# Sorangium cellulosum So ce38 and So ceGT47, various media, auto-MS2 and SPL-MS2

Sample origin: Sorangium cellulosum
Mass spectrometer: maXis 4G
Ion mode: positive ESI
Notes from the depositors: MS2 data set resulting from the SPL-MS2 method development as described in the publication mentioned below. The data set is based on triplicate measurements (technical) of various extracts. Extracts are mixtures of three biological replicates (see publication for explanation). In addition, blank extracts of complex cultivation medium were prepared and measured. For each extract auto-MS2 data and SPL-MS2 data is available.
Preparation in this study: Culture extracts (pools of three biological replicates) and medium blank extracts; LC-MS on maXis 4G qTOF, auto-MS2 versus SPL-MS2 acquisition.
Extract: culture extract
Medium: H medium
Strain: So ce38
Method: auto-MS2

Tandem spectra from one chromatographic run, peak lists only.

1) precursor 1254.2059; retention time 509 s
Mass  Intensity
171.1381  16
239.0914  22
253.1071  52
257.1020  23
271.1180  100
272.1216  16
275.1133  14
289.1283  27
293.1238  20
307.1389  83
321.1539  78
335.2061  17
349.2217  46
417.1752  17
431.1904  25
439.1797  41
453.1956  43
467.2109  37

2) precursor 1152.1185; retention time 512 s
Mass  Intensity
171.1391  34
189.1485  27
253.1078  27
257.1023  18
269.1014  11
271.1173  84
272.1209  14
287.1108  21
289.1274  28
307.1385  55
321.1540  100
322.1574  19
337.1491  81
338.1506  13
349.2216  55
417.1747  11
431.1899  27
467.2098  16

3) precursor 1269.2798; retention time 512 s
Mass  Intensity
171.1385  18
189.1490  16
253.1072  35
257.1019  22
271.1171  99
289.1276  34
307.1389  69
321.1537  100
322.1572  19
335.2062  16
337.1486  50
349.2211  54
417.1736  18
431.1891  29
439.1797  37
453.1954  43
467.2105  36
495.2780  16

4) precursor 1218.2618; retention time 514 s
Mass  Intensity
171.1390  15
189.1497  13
253.1067  15
257.1025  14
269.1017  11
271.1170  41
287.1116  17
289.1284  17
307.1382  47
321.1540  100
322.1562  11
335.2078  12
337.1488  65
338.1509  17
349.2219  50
431.1905  17
467.2103  19
497.2224  11

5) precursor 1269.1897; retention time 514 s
Mass  Intensity
245.1014  5
253.1070  15
257.1006  6
271.1170  44
272.1206  7
289.1277  14
303.1441  6
307.1384  24
308.1422  8
321.1542  100
321.1906  25
322.1579  19
322.1926  7
417.1768  6
431.1899  11
467.2109  13
481.2272  8
481.2625  6

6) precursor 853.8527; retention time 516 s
Mass  Intensity
247.1103  7
258.1228  15
403.1627  10
433.2168  7
438.2013  12
474.2003  7
521.2388  8
560.2477  16
578.2582  25
579.2608  10
596.2684  14
649.2954  9
650.2998  7
715.3423  9
817.3648  16
835.3753  100
836.3785  52
837.3803  11

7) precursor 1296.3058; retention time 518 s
Mass  Intensity
171.1384  14
189.1488  12
253.1073  12
271.1176  41
272.1204  4
281.1736  8
289.1282  12
303.1426  5
307.1381  21
321.1542  100
322.1569  17
349.2212  38
350.2245  8
431.1895  12
467.2096  13
468.2141  5
481.2259  8
509.2941  6

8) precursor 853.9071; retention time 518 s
Mass  Intensity
247.1118  13
258.1245  15
321.1521  26
349.2202  17
403.1634  14
438.2030  12
560.2498  29
578.2584  35
579.2675  20
596.2694  17
667.3047  12
715.3431  12
765.3444  13
817.3661  17
818.3663  12
835.3749  100
836.3785  66
837.3804  31

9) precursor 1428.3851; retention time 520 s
Mass  Intensity
189.1483  8
253.1073  9
257.1020  9
271.1179  39
289.1281  10
307.1381  23
321.1537  100
322.1570  19
335.2062  8
349.2222  38
350.2244  9
431.1882  14
439.1801  21
467.2104  19
481.2252  9
509.2918  15
599.2490  10
641.2985  8

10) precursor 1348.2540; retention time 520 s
Mass  Intensity
241.0473  100
242.0512  11
253.1073  15
271.1170  30
272.1191  16
307.1415  10
321.1543  40
322.1586  11
349.2193  16
351.0821  27
401.1203  38
402.1222  11
431.1940  12
511.1564  45
512.1614  10
561.1946  25
671.2260  18
672.2314  14

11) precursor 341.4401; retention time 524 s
Mass  Intensity
216.1020  4
217.0977  10
224.1056  4
231.1119  5
242.1170  7
254.1186  4
264.1750  12
266.1888  3
267.1964  5
268.1322  6
268.2059  18
269.2091  3
280.2052  4
282.1862  4
295.2184  4
306.1842  7
324.1958  100
325.1986  26

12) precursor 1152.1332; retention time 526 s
Mass  Intensity
171.1383  28
189.1490  18
253.1063  27
257.1011  10
271.1177  55
272.1199  13
281.1739  12
287.1130  16
289.1280  20
307.1385  37
321.1537  100
322.1575  22
335.2049  9
337.1490  63
349.2211  35
431.1899  10
447.1846  10
467.2097  9

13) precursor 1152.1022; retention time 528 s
Mass  Intensity
171.1389  28
189.1481  19
253.1065  30
257.1034  14
271.1177  82
272.1219  15
287.1136  11
289.1273  29
307.1385  43
321.1538  100
322.1590  16
323.1335  11
335.2065  20
337.1489  45
349.2218  30
431.1894  19
453.1960  15
467.2087  14

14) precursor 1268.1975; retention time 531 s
Mass  Intensity
171.1387  11
189.1489  10
253.1075  12
257.1021  9
271.1181  36
272.1212  6
275.1121  6
289.1280  11
293.1228  6
307.1388  22
321.1550  100
322.1574  14
349.2222  37
350.2249  6
431.1907  10
439.1803  24
467.2117  11
481.2268  6

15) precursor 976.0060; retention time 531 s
Mass  Intensity
171.1386  28
189.1492  13
245.1033  11
253.1062  33
271.1180  73
272.1220  11
281.1766  14
289.1288  29
307.1386  30
321.1538  100
322.1564  19
335.2067  11
349.2221  64
417.1764  13
431.1904  20
439.1812  36
467.2118  15
481.2249  16

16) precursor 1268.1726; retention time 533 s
Mass  Intensity
171.1384  11
189.1489  9
253.1075  12
257.1021  9
271.1180  37
272.1213  7
275.1125  7
289.1281  11
293.1227  6
307.1386  22
321.1549  100
322.1578  14
349.2220  34
350.2252  7
431.1903  10
439.1804  22
467.2119  11
481.2260  6

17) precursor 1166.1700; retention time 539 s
Mass  Intensity
161.0816  6
171.1375  32
189.1486  23
253.1065  7
271.1174  16
281.1754  10
289.1254  7
301.1271  8
303.1408  7
321.1536  100
322.1568  14
323.1624  6
337.1489  56
338.1513  12
349.2209  36
350.2267  6
497.2209  11
498.2284  5

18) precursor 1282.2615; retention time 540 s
Mass  Intensity
171.1381  14
189.1484  17
239.0915  12
253.1060  28
257.1026  18
271.1176  65
272.1211  17
281.1740  12
289.1277  26
307.1382  57
308.1429  11
321.1541  100
349.2214  42
399.1627  12
417.1750  11
431.1900  20
453.1957  24
467.2106  20

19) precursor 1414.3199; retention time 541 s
Mass  Intensity
189.1486  11
253.1079  18
257.1032  17
271.1175  58
289.1282  17
293.1232  15
307.1385  55
321.1540  100
322.1573  15
349.2211  45
417.1753  13
431.1896  25
439.1809  34
453.1956  25
454.1998  11
467.2110  41
599.2474  11
613.2664  13

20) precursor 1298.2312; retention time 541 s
Mass  Intensity
189.1492  14
239.0925  16
253.1063  16
271.1180  42
275.1128  12
289.1274  13
293.1208  18
307.1397  25
321.1537  100
322.1576  23
337.1484  62
339.1534  14
349.2226  36
350.2238  15
431.1891  13
453.1961  26
467.2072  21
497.2235  18

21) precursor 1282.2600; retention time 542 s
Mass  Intensity
171.1382  14
189.1480  12
239.0912  12
253.1073  35
257.1020  18
271.1172  60
272.1205  12
289.1288  24
307.1384  53
321.1540  100
322.1572  16
349.2210  39
399.1636  11
417.1742  12
431.1905  24
453.1959  27
467.2112  25
1135.5735  11

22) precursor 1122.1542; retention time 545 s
Mass  Intensity
171.1388  35
189.1479  35
190.1525  12
239.0914  12
253.1068  34
257.1010  20
271.1183  76
272.1208  15
281.1746  14
289.1283  34
307.1379  63
308.1424  9
321.1549  100
322.1567  33
349.2211  46
350.2256  12
431.1908  13
467.2107  18

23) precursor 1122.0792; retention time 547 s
Mass  Intensity
171.1378  41
189.1480  25
239.0907  15
253.1076  26
257.1022  24
271.1164  67
272.1228  16
289.1275  18
307.1388  55
308.1433  15
321.1546  100
322.1554  16
349.2217  52
350.2256  12
399.1650  11
431.1926  19
669.3709  12
975.5012  20

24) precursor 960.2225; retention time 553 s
Mass  Intensity
163.0610  6
203.1805  9
217.1957  7
221.1896  7
233.1906  6
321.0803  9
383.3294  7
405.3508  12
423.3615  100
424.3641  31
425.3680  6
441.3713  92
442.3745  34
443.3763  7
581.3801  6
599.3929  22
600.3956  6
617.4049  7

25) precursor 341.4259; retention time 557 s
Mass  Intensity
158.0590  15
170.0607  9
182.0959  8
188.0712  50
194.0945  9
196.1124  20
200.0710  67
202.0864  37
210.1276  11
211.1304  9
217.0976  74
218.0989  8
240.1044  10
256.1315  10
268.2065  27
280.2040  8
324.1947  100
325.1991  15

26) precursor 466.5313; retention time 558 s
Mass  Intensity
156.1020  15
181.1238  10
253.1073  20
268.1906  27
269.1935  10
271.1183  57
272.1192  8
281.1757  9
301.2148  8
303.1452  9
307.1378  29
308.1451  9
321.1550  100
322.1572  17
349.2214  69
399.1650  9
413.1831  8
431.1875  17

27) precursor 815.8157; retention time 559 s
Mass  Intensity
171.1384  69
189.1498  23
209.0806  17
221.0796  11
239.0911  25
245.1008  18
253.1071  62
254.1097  15
257.1013  28
271.1177  100
272.1220  24
275.1115  14
289.1285  43
290.1321  13
307.1385  40
321.1529  41
322.1548  14
349.2227  15

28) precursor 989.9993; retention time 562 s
Mass  Intensity
161.0812  7
171.1381  32
172.1419  5
189.1492  14
190.1519  5
215.0907  4
253.1086  6
271.1173  28
272.1204  6
281.1753  8
285.1346  5
289.1293  7
303.1410  6
321.1538  100
322.1564  18
349.2207  32
350.2257  8
441.2553  5

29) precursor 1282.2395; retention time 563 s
Mass  Intensity
171.1379  10
189.1480  8
253.1074  7
257.1014  7
271.1171  24
272.1206  5
275.1129  10
289.1276  7
293.1224  8
303.1424  6
307.1373  9
321.1539  100
322.1577  17
323.1585  5
349.2214  34
350.2259  7
453.1937  11
481.2261  7

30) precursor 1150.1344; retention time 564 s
Mass  Intensity
171.1394  15
189.1499  10
190.1529  5
271.1177  17
272.1213  8
321.1540  100
322.1586  19
349.2206  27
405.3506  6
423.3613  37
424.3651  19
441.3708  53
442.3749  22
443.3760  5
481.2259  7
599.3913  13
600.3956  5
617.4077  5

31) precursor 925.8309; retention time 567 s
Mass  Intensity
203.1782  7
229.1945  10
287.0751  7
297.2579  5
305.0852  10
323.0934  8
405.3499  45
406.3526  14
423.3601  100
424.3638  34
425.3652  6
441.3696  10
581.3822  15
582.3851  13
599.3911  15
600.3990  6
635.4139  8
798.4800  6

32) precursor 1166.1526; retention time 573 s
Mass  Intensity
171.1386  29
172.1405  11
189.1481  17
269.1027  8
271.1171  29
281.1729  8
321.1538  100
322.1546  18
324.1975  9
337.1480  33
338.1530  14
341.2240  9
349.2224  23
350.2274  9
447.1813  8
481.2276  9
975.5048  9
1005.5115  8

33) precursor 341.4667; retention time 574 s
Mass  Intensity
156.0814  5
158.0603  10
172.0753  5
182.0968  6
196.1131  5
200.0706  20
202.0865  7
208.1128  6
217.0974  10
240.1019  4
264.1745  5
266.1905  4
268.2056  14
269.2116  4
282.1858  11
295.2179  5
324.1954  100
325.1984  17

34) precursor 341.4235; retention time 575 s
Mass  Intensity
156.0810  5
158.0604  13
172.0772  5
182.0609  7
182.0958  6
196.1130  10
200.0709  18
202.0869  11
217.0981  12
240.1019  5
241.1091  5
264.1743  6
268.2060  11
280.2059  5
282.1855  11
306.1859  4
324.1955  100
325.1990  26

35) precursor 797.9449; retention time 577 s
Mass  Intensity
163.0598  7
203.1788  11
207.1745  5
217.1952  10
219.1738  7
221.1907  9
233.1895  5
247.2051  8
315.2692  5
383.3284  6
405.3510  14
406.3536  5
423.3608  100
424.3639  27
441.3711  88
442.3738  30
599.3909  13
600.3953  5

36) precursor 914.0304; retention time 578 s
Mass  Intensity
203.1796  9
217.1948  7
221.1899  6
225.0758  5
247.2045  5
279.1075  8
315.2668  5
383.3298  6
405.3498  13
423.3613  90
424.3643  30
425.3679  7
441.3718  100
442.3745  35
443.3778  5
581.3821  5
599.3924  16
600.3962  8

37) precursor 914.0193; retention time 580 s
Mass  Intensity
203.1794  8
217.1947  8
219.1740  6
221.1902  6
225.0760  6
233.1905  6
279.1068  6
305.0863  7
383.3292  7
405.3507  10
423.3611  84
424.3643  31
425.3695  7
441.3718  100
442.3749  32
443.3773  6
599.3928  15
600.3959  7

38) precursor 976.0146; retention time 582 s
Mass  Intensity
171.1377  37
189.1476  18
245.1029  21
253.1079  38
257.1015  14
271.1171  81
272.1200  12
281.1735  13
289.1283  27
290.1312  12
307.1391  27
321.1534  100
322.1571  25
349.2214  43
350.2242  10
431.1898  11
467.2117  17
509.2945  15

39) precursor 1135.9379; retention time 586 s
Mass  Intensity
161.0807  9
171.1379  17
189.1472  13
253.1073  21
257.1021  12
271.1166  54
272.1238  8
281.1739  10
289.1294  19
303.1428  8
307.1366  22
321.1538  100
322.1564  20
349.2197  33
431.1874  24
467.2122  9
509.2878  7
912.8032  8

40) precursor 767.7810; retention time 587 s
Mass  Intensity
201.1630  7
203.1801  16
207.1736  8
217.1954  15
221.1900  12
229.1944  8
233.1902  10
247.2054  13
315.2658  7
383.3300  11
405.3500  13
406.3563  7
423.3610  100
424.3646  34
425.3678  9
441.3715  90
442.3746  28
599.3936  13

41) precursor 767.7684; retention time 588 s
Mass  Intensity
203.1796  10
207.1753  17
215.1801  8
217.1947  8
219.1749  8
221.1906  17
229.1963  8
233.1906  8
291.0726  7
405.3487  12
423.3610  100
424.3642  37
425.3666  8
441.3713  85
442.3741  36
443.3791  11
599.3908  12
618.4055  7

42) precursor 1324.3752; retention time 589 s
Mass  Intensity
199.1697  40
217.1800  29
253.1059  21
254.1114  6
257.0999  7
271.1169  46
272.1192  8
289.1291  14
307.1389  26
321.1534  100
322.1570  16
363.2375  9
377.2526  31
417.1708  6
431.1877  15
449.2012  6
467.2123  9
481.2254  13

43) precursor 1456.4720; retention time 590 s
Mass  Intensity
199.1691  21
217.1798  26
253.1073  15
257.1014  10
271.1171  40
289.1285  12
307.1388  39
308.1447  11
321.1538  100
322.1588  15
377.2518  38
378.2556  13
431.1881  14
439.1804  25
467.2102  25
481.2282  13
627.2841  17
641.2975  11

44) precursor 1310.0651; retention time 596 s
Mass  Intensity
161.0809  5
171.1377  15
172.1435  9
189.1481  16
253.1061  6
271.1172  11
289.1302  5
307.1399  5
321.1536  100
322.1590  9
349.2224  42
350.2241  8
481.2271  10
509.2902  8
641.2997  8
1135.5717  7
1136.5651  5
1218.4974  4

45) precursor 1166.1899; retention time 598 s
Mass  Intensity
161.0817  10
171.1390  22
189.1492  16
253.1064  12
269.1017  12
271.1172  31
287.1132  11
289.1276  11
303.1426  12
321.1538  100
322.1565  22
337.1492  58
338.1524  14
349.2209  30
429.1708  10
447.1842  9
481.2253  10
497.2205  13

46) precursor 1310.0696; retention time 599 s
Mass  Intensity
171.1380  12
189.1490  9
253.1096  6
271.1167  18
272.1243  6
281.1735  9
289.1288  6
303.1447  6
307.1382  6
321.1537  100
322.1564  21
323.1620  7
349.2211  45
350.2261  7
431.1902  6
481.2250  14
509.2922  8
641.2994  10

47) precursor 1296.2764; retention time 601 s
Mass  Intensity
199.1694  27
217.1796  26
253.1070  14
257.1025  12
271.1172  34
289.1282  16
293.1245  8
307.1377  27
321.1536  100
322.1579  17
377.2519  26
378.2561  8
431.1894  9
439.1795  26
453.1956  8
467.2103  11
481.2258  10
599.2526  8

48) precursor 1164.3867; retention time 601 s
Mass  Intensity
199.1693  57
200.1730  8
217.1800  44
253.1068  17
271.1175  48
272.1210  8
289.1275  13
303.1443  8
307.1380  33
309.2055  8
321.1543  100
322.1569  14
363.2362  6
377.2517  26
378.2563  7
431.1915  11
467.2125  11
481.2270  7

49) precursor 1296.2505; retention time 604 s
Mass  Intensity
199.1693  26
217.1803  26
243.0871  6
253.1064  16
257.1025  13
271.1179  38
272.1212  6
289.1273  10
293.1231  7
307.1384  24
321.1543  100
322.1573  16
363.2362  7
377.2531  29
378.2570  7
431.1913  10
439.1794  21
467.2117  13

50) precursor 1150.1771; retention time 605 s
Mass  Intensity
199.1698  48
217.1806  43
239.0934  24
253.1071  59
254.1099  16
257.1014  43
271.1175  100
272.1217  21
289.1281  33
293.1219  18
307.1374  51
321.1541  80
322.1591  14
377.2511  21
399.1623  17
417.1720  17
431.1883  21
467.2115  26

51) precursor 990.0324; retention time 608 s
Mass  Intensity
161.0819  11
171.1384  53
172.1437  11
189.1486  36
190.1525  5
217.1066  5
253.1066  7
271.1180  40
281.1749  10
282.1775  5
289.1272  7
303.1426  7
321.1544  100
322.1575  18
349.2217  28
350.2247  6
829.4358  6
941.5073  11

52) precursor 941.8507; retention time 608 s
Mass  Intensity
215.1793  3
219.1740  5
245.1898  7
273.2206  4
285.2216  4
305.0854  5
313.2530  4
381.3128  7
409.3456  7
421.3451  45
422.3478  12
439.3554  100
440.3597  40
441.3631  7
457.3650  6
579.3655  3
597.3772  10
598.3785  4

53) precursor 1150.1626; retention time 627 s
Mass  Intensity
161.0805  4
171.1381  22
172.1409  4
189.1485  13
271.1179  25
272.1209  5
281.1740  8
289.1270  7
303.1431  5
321.1539  100
322.1574  18
323.1594  4
349.2210  32
350.2246  7
413.1770  4
481.2258  6
509.2941  5
989.5174  4

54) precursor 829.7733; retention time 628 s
Mass  Intensity
161.0809  16
171.1384  73
172.1418  18
189.1489  30
215.0902  7
217.1086  8
239.0938  8
271.1180  53
272.1212  9
281.1754  14
285.1309  7
289.1261  12
303.1434  12
304.1414  8
321.1535  100
322.1567  22
349.2199  25
350.2241  7

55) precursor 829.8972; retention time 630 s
Mass  Intensity
161.0805  13
171.1379  49
189.1488  25
190.1526  8
227.0923  7
271.1172  33
272.1212  11
281.1738  10
285.1312  6
289.1280  14
303.1424  12
321.1536  100
322.1576  18
323.1595  6
349.2206  29
350.2230  9
413.1780  5
481.2254  7

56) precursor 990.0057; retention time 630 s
Mass  Intensity
161.0820  7
171.1381  29
172.1410  5
189.1484  16
190.1503  5
217.1050  5
227.0892  4
253.1064  9
257.1007  5
271.1179  32
281.1747  9
289.1288  6
303.1406  15
321.1530  100
322.1595  16
323.1611  9
331.2095  6
349.2210  17

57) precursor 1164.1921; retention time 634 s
Mass  Intensity
199.1690  54
200.1729  10
217.1800  38
218.1848  8
239.0923  8
245.1019  10
253.1077  15
257.1022  8
271.1169  49
272.1198  7
289.1275  13
307.1380  31
309.2053  7
321.1538  100
322.1572  13
377.2526  22
431.1901  10
467.2116  11

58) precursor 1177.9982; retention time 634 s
Mass  Intensity
199.1691  43
200.1720  11
217.1783  32
253.1079  8
271.1162  19
272.1240  7
285.1335  6
289.1277  13
303.1436  8
307.1415  6
309.2039  6
321.1533  100
322.1574  16
323.1572  5
377.2530  21
378.2545  7
431.1925  18
481.2256  7

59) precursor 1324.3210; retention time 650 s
Mass  Intensity
199.1694  28
217.1795  34
218.1833  7
253.1065  16
271.1175  41
272.1200  7
289.1277  11
303.1424  7
307.1372  20
321.1537  100
322.1567  12
363.2353  6
377.2521  33
378.2539  8
431.1884  15
467.2104  13
481.2279  10
537.3246  5

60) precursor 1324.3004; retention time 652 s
Mass  Intensity
199.1690  26
217.1801  28
253.1071  12
257.1016  8
271.1176  34
272.1217  7
285.1313  6
289.1269  11
307.1385  26
321.1537  100
322.1568  17
377.2518  31
378.2563  9
431.1893  10
467.2111  14
481.2258  6
537.3236  7
627.2842  6

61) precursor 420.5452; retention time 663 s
Mass  Intensity
147.1184  9
175.1494  18
187.1501  5
189.1635  7
243.1729  10
303.2319  100
304.2351  27
305.2388  7
320.2545  10
321.2618  6

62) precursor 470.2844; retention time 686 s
Mass  Intensity
340.9782  9
341.2060  9
470.2853  100

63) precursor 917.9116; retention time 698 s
Mass  Intensity
448.3031  15
449.3047  6
468.2695  3
469.2814  3
470.2858  100
471.2893  32
472.2945  5

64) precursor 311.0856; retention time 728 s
Mass  Intensity
208.9843  11
209.9912  5
211.0007  9
222.9997  19
224.0061  5
237.0189  6
251.0303  8
265.0807  6
293.0777  100
294.0794  17
295.0719  6
311.0882  15

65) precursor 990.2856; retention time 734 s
Mass  Intensity
195.1181  25
199.1485  31
209.1314  48
221.1321  35
223.1477  39
233.1320  43
235.1473  41
247.1492  25
249.1630  30
283.1670  28
285.1642  27
303.2084  26
307.1681  47
315.2121  27
327.2098  34
495.3225  100
496.3282  42
945.6508  26

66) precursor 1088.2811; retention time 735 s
Mass  Intensity
185.1327  10
195.1163  11
197.1328  11
207.1157  10
209.1336  10
221.1322  13
237.1632  10
247.1464  11
249.1623  11
273.1649  10
295.1688  17
309.1835  13
495.3235  100
496.3260  41
497.3304  12
989.6423  33
990.6475  34
991.6520  11

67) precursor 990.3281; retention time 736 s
Mass  Intensity
185.1339  21
197.1314  31
199.1485  24
207.1164  22
221.1318  27
235.1475  26
237.1635  29
247.1488  30
259.1458  20
261.1649  34
273.1637  31
275.1795  21
283.1691  22
301.1955  29
385.2153  21
495.3237  100
496.3263  30
790.4869  22

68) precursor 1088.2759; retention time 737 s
Mass  Intensity
183.1170  14
195.1163  13
207.1159  20
209.1332  18
223.1484  20
233.1326  14
247.1496  17
287.1767  15
295.1691  17
307.1678  16
309.1834  17
361.2156  14
495.3234  100
496.3272  41
570.3557  13
989.6415  55
990.6422  38
991.6492  22

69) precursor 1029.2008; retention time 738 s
Mass  Intensity
156.1023  6
195.1167  4
199.1501  4
207.1165  4
209.1322  6
249.1647  4
287.1779  4
289.2158  100
290.2196  25
291.2202  3
295.1682  4
301.1928  4
309.1830  4
418.2939  54
419.2953  16
420.3000  4
495.3230  23
496.3296  10

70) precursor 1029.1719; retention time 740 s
Mass  Intensity
156.1032  13
197.1337  6
207.1176  5
249.1627  7
257.1486  5
269.1541  7
275.1732  5
289.2157  100
290.2190  30
303.2078  5
309.1854  5
341.2261  5
361.2144  6
414.2522  5
418.2928  58
419.2983  22
495.3246  18
496.3264  11

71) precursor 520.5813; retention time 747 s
Mass  Intensity
176.9865  6
184.0735  100
184.1276  4
185.0763  6
199.0410  4
258.1094  12
337.2734  8
402.3014  5
495.3245  8
496.3292  8
502.3264  11
503.3286  4

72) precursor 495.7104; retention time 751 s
Mass  Intensity
183.1170  37
195.1182  67
197.1328  53
207.1167  50
221.1310  45
233.1320  41
235.1479  69
236.1504  35
245.1317  42
247.1487  68
249.1617  35
259.1475  36
273.1639  39
289.1916  47
315.2098  38
401.2493  36
418.2950  100
440.2776  44

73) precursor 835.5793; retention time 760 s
Mass  Intensity
156.1028  11
157.1026  2
195.1388  3
251.0627  3
253.1933  2
263.1990  2
271.2039  3
289.2155  100
290.2186  21
291.2137  3
418.2935  33
419.2963  13
441.2817  2
575.5027  8
576.5061  4
577.5126  3

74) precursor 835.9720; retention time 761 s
Mass  Intensity
156.1012  10
195.1376  3
263.2019  4
271.2059  3
289.2157  100
290.2194  21
291.2231  5
418.2930  23
419.2969  6
575.5016  6
576.5067  4
